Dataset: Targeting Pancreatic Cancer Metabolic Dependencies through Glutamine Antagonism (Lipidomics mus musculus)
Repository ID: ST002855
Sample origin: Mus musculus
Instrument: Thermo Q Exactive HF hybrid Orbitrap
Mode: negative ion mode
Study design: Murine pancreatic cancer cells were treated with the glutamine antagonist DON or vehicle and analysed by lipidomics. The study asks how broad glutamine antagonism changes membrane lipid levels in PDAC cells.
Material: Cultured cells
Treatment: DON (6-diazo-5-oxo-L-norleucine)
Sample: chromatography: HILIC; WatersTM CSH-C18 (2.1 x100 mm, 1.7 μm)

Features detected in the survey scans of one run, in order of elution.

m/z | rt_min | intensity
483.3808 | 4.98 | 3.6e4
501.3379 | 5.07 | 5.4e3
443.3382 | 5.09 | 7.7e3
417.3225 | 5.18 | 1.4e4
435.3270 | 5.22 | 1.6e4
558.4019 | 5.22 | 5.8e3
815.4891 | 5.22 | 5.2e3
393.2936 | 5.22 | 5.2e3
393.2953 | 5.25 | 5.6e3
443.3381 | 5.29 | 5.2e3
393.2795 | 5.31 | 7.0e3
765.4728 | 5.38 | 5.4e3
947.5075 | 5.40 | 6.7e3
469.3537 | 5.43 | 5.4e3
431.1931 | 5.45 | 7.0e3
492.3626 | 5.45 | 5.5e3
492.3465 | 5.47 | 1.5e4
553.8754 | 5.47 | 1.4e4
576.5005 | 5.47 | 5.4e3
407.2958 | 5.52 | 2.2e4
351.2519 | 5.54 | 3.3e4
368.2419 | 5.54 | 3.2e4
433.2550 | 5.54 | 1.7e4
447.2708 | 5.54 | 1.6e4
727.2678 | 5.54 | 1.2e4
515.2582 | 5.54 | 1.2e4
529.2739 | 5.54 | 7.6e3
615.5398 | 5.54 | 7.4e3
450.2453 | 5.54 | 6.1e3
423.2264 | 5.54 | 5.7e3
468.3153 | 5.54 | 5.4e3
597.2620 | 5.54 | 5.2e3
499.3585 | 5.58 | 6.2e3
873.4918 | 5.60 | 6.0e3
423.3274 | 5.67 | 5.1e4
459.3275 | 5.67 | 6.0e3
841.5043 | 5.71 | 1.4e4
477.3800 | 5.73 | 4.7e4
463.3645 | 5.73 | 8.8e3
393.2947 | 5.80 | 5.4e3
717.4727 | 5.82 | 1.8e4
867.5200 | 5.82 | 1.8e4
959.3532 | 5.93 | 6.0e3
365.2850 | 5.93 | 5.8e3
507.2722 | 5.95 | 2.6e4
493.2568 | 5.95 | 8.1e3
767.4888 | 5.95 | 7.9e3
459.3273 | 5.97 | 9.8e3
817.5043 | 5.99 | 3.2e4
793.5043 | 6.04 | 9.0e3
393.2945 | 6.04 | 5.3e3
414.3592 | 6.12 | 6.9e3
459.3273 | 6.17 | 2.0e4
743.4884 | 6.23 | 2.0e4
405.3165 | 6.30 | 6.7e3
433.2549 | 6.32 | 5.4e4
447.2707 | 6.32 | 5.1e4
515.2580 | 6.32 | 3.1e4
589.5185 | 6.32 | 2.4e4
615.5398 | 6.32 | 2.4e4
468.3153 | 6.32 | 2.0e4
529.2737 | 6.32 | 1.9e4
423.2263 | 6.32 | 1.7e4
501.2426 | 6.32 | 1.7e4
597.2617 | 6.32 | 1.7e4
450.2453 | 6.32 | 1.7e4
441.2537 | 6.32 | 1.5e4
671.5220 | 6.32 | 1.4e4
379.2525 | 6.32 | 1.4e4
583.2459 | 6.32 | 1.4e4
403.2137 | 6.32 | 1.1e4
507.1987 | 6.32 | 9.6e3
523.2568 | 6.32 | 9.5e3
505.2296 | 6.32 | 9.1e3
532.2482 | 6.32 | 8.3e3
425.1960 | 6.32 | 8.0e3
567.5364 | 6.32 | 7.7e3
679.2651 | 6.32 | 7.3e3
457.2298 | 6.32 | 7.2e3
509.2411 | 6.32 | 7.2e3
805.5040 | 6.32 | 7.0e3
491.2137 | 6.32 | 7.0e3
753.5251 | 6.32 | 6.8e3
665.2495 | 6.32 | 6.4e3
591.2447 | 6.32 | 5.9e3
518.2326 | 6.32 | 5.7e3
611.2774 | 6.32 | 5.4e3
381.2624 | 6.32 | 5.2e3
573.2170 | 6.34 | 5.9e3
561.4870 | 6.34 | 5.2e3
403.3432 | 6.38 | 9.6e3
779.4732 | 6.38 | 8.5e3
553.8758 | 6.43 | 8.9e3
564.3449 | 6.43 | 5.7e3
793.5041 | 6.45 | 7.7e3
829.4889 | 6.45 | 7.0e3
805.4887 | 6.56 | 2.7e4
407.2958 | 6.56 | 1.4e4
514.3865 | 6.58 | 3.1e4
511.4119 | 6.58 | 2.7e4
487.3677 | 6.58 | 1.2e4
553.8757 | 6.58 | 1.1e4
497.3965 | 6.58 | 1.1e4
539.8599 | 6.58 | 5.8e3
708.4833 | 6.62 | 1.7e4
855.5046 | 6.67 | 1.5e4
691.4567 | 6.71 | 1.0e4
731.5359 | 6.75 | 9.7e3
409.3114 | 6.80 | 7.2e3
407.2958 | 6.84 | 4.0e4
734.4993 | 6.89 | 2.7e4
793.5042 | 6.91 | 2.4e4
743.4887 | 6.91 | 9.7e3
769.5040 | 6.93 | 1.5e4
586.4333 | 6.93 | 5.5e3
717.4728 | 6.95 | 8.9e3
855.5046 | 7.06 | 5.4e4
357.3166 | 7.06 | 2.5e4
553.8754 | 7.08 | 1.9e4
539.8598 | 7.08 | 8.3e3
901.5230 | 7.17 | 2.1e4
983.5263 | 7.17 | 7.4e3
437.3429 | 7.17 | 7.3e3
904.4980 | 7.17 | 7.1e3
877.4785 | 7.17 | 6.0e3
393.2943 | 7.17 | 5.5e3
969.5110 | 7.17 | 5.2e3
719.4884 | 7.21 | 2.8e4
591.4039 | 7.21 | 8.3e3
564.3449 | 7.23 | 3.6e4
845.5090 | 7.23 | 1.1e4
831.5045 | 7.32 | 7.8e3
553.8757 | 7.39 | 1.2e4
651.9131 | 7.39 | 5.7e3
539.8597 | 7.39 | 5.1e3
617.4197 | 7.45 | 1.2e4
803.4632 | 7.47 | 5.5e3
827.5075 | 7.50 | 1.2e4
845.5352 | 7.50 | 7.7e3
909.5107 | 7.50 | 5.1e3
869.5202 | 7.56 | 6.1e3
734.4993 | 7.58 | 2.5e4
831.5047 | 7.61 | 2.2e4
795.5197 | 7.63 | 2.5e4
1151.7076 | 7.63 | 1.2e4
820.1885 | 7.65 | 7.9e3
357.3166 | 7.67 | 8.1e3
810.5306 | 7.69 | 8.9e3
643.4354 | 7.69 | 8.7e3
821.5355 | 7.76 | 2.9e4
881.5204 | 7.82 | 3.8e4
857.5202 | 7.82 | 2.7e4
831.5047 | 7.84 | 5.3e4
760.5149 | 7.84 | 3.3e4
913.5081 | 7.87 | 5.5e3
927.3823 | 7.91 | 6.7e3
535.3039 | 7.93 | 2.4e4
521.2881 | 7.93 | 7.8e3
511.2590 | 7.93 | 6.0e3
781.4886 | 7.93 | 5.9e3
538.2784 | 7.93 | 5.7e3
748.5148 | 7.93 | 5.5e3
836.5460 | 7.95 | 1.3e4
797.5354 | 8.00 | 5.5e3
806.4995 | 8.02 | 1.0e4
387.0265 | 8.04 | 3.1e4
364.9513 | 8.04 | 1.5e4
469.0293 | 8.04 | 1.5e4
463.0127 | 8.04 | 1.4e4
537.0170 | 8.04 | 1.1e4
472.0040 | 8.04 | 9.1e3
362.9820 | 8.04 | 9.0e3
446.9548 | 8.04 | 7.9e3
390.0010 | 8.04 | 7.8e3
444.9850 | 8.04 | 7.1e3
853.5229 | 8.04 | 6.9e3
367.9259 | 8.04 | 5.4e3
465.9869 | 8.04 | 5.4e3
907.5361 | 8.06 | 3.2e4
841.5254 | 8.06 | 1.3e4
869.5203 | 8.06 | 9.8e3
939.5237 | 8.06 | 5.8e3
832.5151 | 8.19 | 2.0e4
889.5077 | 8.19 | 1.1e4
867.5410 | 8.24 | 3.9e4
598.4697 | 8.24 | 8.8e3
601.4445 | 8.24 | 7.0e3
786.5306 | 8.32 | 1.7e4
831.5045 | 8.32 | 5.5e3
760.5143 | 8.37 | 1.8e4
939.5235 | 8.39 | 3.5e4
1021.5270 | 8.39 | 8.9e3
915.4798 | 8.39 | 8.4e3
774.5303 | 8.39 | 7.1e3
1007.5109 | 8.39 | 5.9e3
925.5077 | 8.39 | 5.7e3
732.4833 | 8.43 | 2.0e4
891.4787 | 8.43 | 6.8e3
915.5233 | 8.45 | 2.9e4
693.4724 | 8.45 | 1.0e4
997.5268 | 8.45 | 9.2e3
918.4980 | 8.45 | 7.4e3
983.5110 | 8.45 | 5.5e3
759.5196 | 8.50 | 1.4e4
409.3113 | 8.54 | 1.5e4
797.5352 | 8.56 | 9.7e3
801.5388 | 8.58 | 1.3e4
836.5468 | 8.58 | 1.2e4
736.5262 | 8.58 | 6.6e3
659.5140 | 8.58 | 5.3e3
965.5390 | 8.61 | 5.1e4
719.5356 | 8.61 | 2.3e4
812.5460 | 8.61 | 2.1e4
1047.5424 | 8.61 | 1.5e4
968.5137 | 8.61 | 1.3e4
941.4944 | 8.61 | 1.2e4
782.4992 | 8.61 | 1.2e4
815.5547 | 8.61 | 1.0e4
1033.5264 | 8.61 | 1.0e4
951.5242 | 8.61 | 8.6e3
1003.4857 | 8.61 | 7.7e3
709.5070 | 8.61 | 6.7e3
1115.5300 | 8.61 | 5.9e3
1023.4977 | 8.61 | 5.9e3
786.5303 | 8.63 | 2.1e4
855.5412 | 8.63 | 7.2e3
1129.5451 | 8.63 | 5.9e3
981.5054 | 8.63 | 5.1e3
758.4989 | 8.65 | 3.0e4
780.4809 | 8.65 | 6.9e3
909.5515 | 8.71 | 3.8e4
722.4991 | 8.74 | 5.0e4
818.5178 | 8.74 | 2.4e4
804.5024 | 8.74 | 2.1e4
808.5149 | 8.74 | 1.5e4
739.4889 | 8.74 | 1.2e4
886.5055 | 8.74 | 9.1e3
662.4776 | 8.74 | 7.4e3
774.4604 | 8.74 | 7.3e3
748.5144 | 8.74 | 6.3e3
872.4896 | 8.74 | 5.6e3
821.4932 | 8.74 | 5.3e3
719.4880 | 8.76 | 4.0e4
712.4700 | 8.76 | 1.0e4
553.8754 | 8.78 | 1.2e4
916.5268 | 8.78 | 6.4e3
807.5043 | 8.82 | 1.1e4
862.5625 | 8.87 | 1.5e4
746.5074 | 8.91 | 2.7e4
769.5038 | 8.91 | 9.3e3
845.5197 | 8.93 | 3.3e4
844.5455 | 8.93 | 7.9e3
720.5196 | 8.93 | 5.8e3
745.5512 | 8.95 | 4.5e4
827.5545 | 8.95 | 2.5e4
841.5701 | 8.95 | 2.1e4
909.5568 | 8.95 | 1.5e4
735.5223 | 8.95 | 1.3e4
895.5377 | 8.95 | 1.2e4
941.5385 | 8.95 | 9.0e3
817.5254 | 8.95 | 8.7e3
685.5297 | 8.95 | 8.3e3
923.5733 | 8.95 | 6.7e3
991.5598 | 8.95 | 5.7e3
797.5129 | 8.95 | 5.6e3
363.3270 | 8.98 | 1.1e4
821.5356 | 8.98 | 8.2e3
867.5405 | 8.98 | 6.1e3
827.5074 | 9.00 | 7.2e3
759.5029 | 9.00 | 6.4e3
774.5302 | 9.02 | 9.5e3
393.2955 | 9.02 | 5.5e3
747.5101 | 9.04 | 7.9e3
980.5090 | 9.04 | 6.7e3
830.5177 | 9.06 | 4.4e4
844.5329 | 9.06 | 3.9e4
738.4859 | 9.06 | 2.3e4
765.5044 | 9.06 | 2.1e4
912.5208 | 9.06 | 1.7e4
820.4887 | 9.06 | 1.2e4
898.5054 | 9.06 | 1.1e4
926.5363 | 9.06 | 1.0e4
800.4759 | 9.06 | 1.0e4
688.4933 | 9.06 | 9.1e3
847.5085 | 9.06 | 9.0e3
816.5023 | 9.06 | 8.7e3
994.5240 | 9.06 | 6.6e3
893.5563 | 9.15 | 1.7e4
543.4382 | 9.15 | 5.2e3
871.5356 | 9.17 | 3.4e4
965.5387 | 9.19 | 1.6e4
784.5149 | 9.19 | 7.1e3
797.5352 | 9.19 | 6.1e3
843.5407 | 9.21 | 8.7e3
1047.5423 | 9.21 | 5.1e3
812.5463 | 9.24 | 5.0e4
798.5305 | 9.24 | 8.1e3
828.5639 | 9.26 | 2.7e4
792.5210 | 9.26 | 1.6e4
759.5671 | 9.30 | 4.2e4
393.2939 | 9.30 | 6.4e3
796.5722 | 9.30 | 5.7e3
745.5515 | 9.30 | 5.6e3
941.5391 | 9.34 | 1.2e4
829.5228 | 9.34 | 5.6e3
821.5194 | 9.37 | 2.8e4
870.5489 | 9.39 | 3.2e4
856.5334 | 9.39 | 2.8e4
775.5336 | 9.39 | 2.5e4
764.5017 | 9.39 | 1.5e4
791.5203 | 9.39 | 1.5e4
826.4921 | 9.39 | 7.7e3
924.5215 | 9.39 | 5.7e3
938.5368 | 9.41 | 1.2e4
846.5052 | 9.41 | 1.0e4
952.5524 | 9.41 | 8.7e3
714.5091 | 9.41 | 7.6e3
873.5239 | 9.41 | 6.8e3
765.5047 | 9.43 | 1.4e4
619.4351 | 9.43 | 1.3e4
450.3157 | 9.43 | 5.6e3
430.9691 | 9.45 | 5.4e3
808.5149 | 9.45 | 5.4e3
760.4932 | 9.48 | 2.0e4
820.4890 | 9.48 | 7.0e3
833.5198 | 9.50 | 2.6e4
542.4348 | 9.50 | 1.5e4
753.5427 | 9.50 | 1.5e4
845.5365 | 9.50 | 9.9e3
566.4794 | 9.50 | 8.8e3
569.4540 | 9.52 | 3.0e4
735.5670 | 9.52 | 3.0e4
758.4989 | 9.52 | 8.0e3
824.5463 | 9.54 | 1.1e4
771.5195 | 9.54 | 7.7e3
906.5492 | 9.54 | 5.3e3
750.5304 | 9.56 | 1.2e4
920.5649 | 9.56 | 7.5e3
953.5373 | 9.56 | 6.9e3
393.2946 | 9.58 | 6.3e3
967.5545 | 9.61 | 1.2e4
909.5512 | 9.61 | 6.1e3
847.5353 | 9.63 | 4.3e4
784.5148 | 9.63 | 1.3e4
925.5455 | 9.63 | 8.9e3
746.4991 | 9.63 | 7.7e3
821.5201 | 9.63 | 6.6e3
819.5408 | 9.65 | 1.8e4
864.5773 | 9.67 | 1.2e4
485.3639 | 9.67 | 1.1e4
831.4941 | 9.67 | 6.2e3
923.5262 | 9.67 | 5.2e3
855.5383 | 9.69 | 2.5e4
747.5195 | 9.69 | 1.5e4
553.8753 | 9.69 | 1.3e4
897.5513 | 9.69 | 1.3e4
937.5421 | 9.69 | 1.0e4
660.4618 | 9.69 | 7.3e3
858.5130 | 9.69 | 7.2e3
841.5220 | 9.69 | 6.1e3
645.4510 | 9.71 | 3.9e4
766.5616 | 9.74 | 1.3e4
857.5371 | 9.76 | 9.3e3
791.5549 | 9.78 | 6.3e3
764.5016 | 9.80 | 1.1e4
718.5038 | 9.80 | 7.1e3
1019.5464 | 9.80 | 5.6e3
951.5596 | 9.82 | 3.0e4
1033.5631 | 9.82 | 1.2e4
954.5346 | 9.82 | 8.4e3
927.5156 | 9.82 | 8.4e3
1101.5489 | 9.84 | 5.9e3
746.5357 | 9.84 | 5.4e3
762.5859 | 9.87 | 1.0e4
710.4776 | 9.87 | 8.5e3
772.5147 | 9.87 | 6.2e3
733.5514 | 9.89 | 1.5e4
829.5704 | 9.89 | 8.6e3
776.5458 | 9.91 | 1.1e4
761.5827 | 9.93 | 2.1e4
894.2071 | 9.93 | 8.5e3
895.5722 | 9.95 | 2.4e4
733.5039 | 9.95 | 6.6e3
800.5474 | 9.97 | 1.0e4
833.5198 | 9.97 | 6.2e3
792.5774 | 9.97 | 5.6e3
351.3269 | 9.97 | 5.2e3
671.4669 | 10.02 | 2.9e4
822.5670 | 10.02 | 7.1e3
686.4777 | 10.04 | 3.8e4
847.5354 | 10.04 | 1.6e4
750.5304 | 10.06 | 4.4e4
748.5144 | 10.06 | 9.5e3
844.5336 | 10.06 | 6.7e3
736.5146 | 10.08 | 6.2e3
768.4811 | 10.08 | 5.8e3
799.5510 | 10.13 | 1.3e4
838.5617 | 10.15 | 3.0e4
944.5132 | 10.17 | 6.7e3
784.5147 | 10.19 | 1.4e4
